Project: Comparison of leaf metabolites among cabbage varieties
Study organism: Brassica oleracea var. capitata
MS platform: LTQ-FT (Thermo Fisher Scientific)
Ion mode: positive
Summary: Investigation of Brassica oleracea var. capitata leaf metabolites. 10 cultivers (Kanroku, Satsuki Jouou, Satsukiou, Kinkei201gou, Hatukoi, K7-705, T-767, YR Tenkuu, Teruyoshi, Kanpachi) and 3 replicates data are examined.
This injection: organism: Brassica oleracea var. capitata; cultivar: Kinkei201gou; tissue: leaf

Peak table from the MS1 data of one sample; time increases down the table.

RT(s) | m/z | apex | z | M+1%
1312 | 198.185 | 1.2e4 | - | -
1316 | 469.353 | 6.0e4 | 1 | 47
1316 | 294.263 | 1.4e4 | - | -
1318 | 382.029 | 2.2e4 | - | -
1321 | 391.284 | 1.1e4 | - | -
1323 | 224.186 | 1.9e4 | - | -
1323 | 811.902 | 1.1e4 | - | -
1323 | 1121.730 | 1.1e4 | - | -
1323 | 223.501 | 9.8e3 | - | -
1323 | 198.185 | 9.3e3 | - | -
1325 | 266.232 | 4.6e4 | - | -
1325 | 142.097 | 1.4e4 | - | -
1329 | 381.035 | 2.7e4 | - | -
1331 | 541.280 | 1.8e4 | - | -
1331 | 812.418 | 1.8e4 | - | -
1334 | 198.185 | 1.1e4 | - | -
1336 | 379.029 | 1.1e4 | - | -
1336 | 493.116 | 9.9e3 | - | -
1341 | 382.029 | 2.0e4 | - | -
1341 | 249.206 | 1.8e4 | - | -
1341 | 1120.643 | 7.6e3 | - | -
1343 | 1120.727 | 4.9e4 | - | -
1343 | 470.357 | 3.0e4 | - | -
1343 | 1146.753 | 2.7e4 | - | -
1343 | 308.000 | 1.6e4 | - | -
1343 | 1495.771 | 1.5e4 | - | -
1343 | 239.212 | 7.5e3 | - | -
1345 | 610.210 | 1.7e4 | - | -
1348 | 697.233 | 4.3e4 | - | -
1348 | 938.328 | 2.7e4 | - | -
1350 | 235.176 | 5.4e4 | - | -
1350 | 521.260 | 3.0e4 | - | -
1350 | 726.359 | 2.0e4 | - | -
1354 | 610.273 | 1.6e4 | - | -
1354 | 308.000 | 1.4e4 | - | -
1356 | 541.281 | 2.0e4 | - | -
1356 | 755.239 | 1.9e4 | - | -
1356 | 199.029 | 1.1e4 | - | -
1358 | 378.039 | 4.3e4 | 1 | 22
1358 | 266.233 | 4.0e4 | - | -
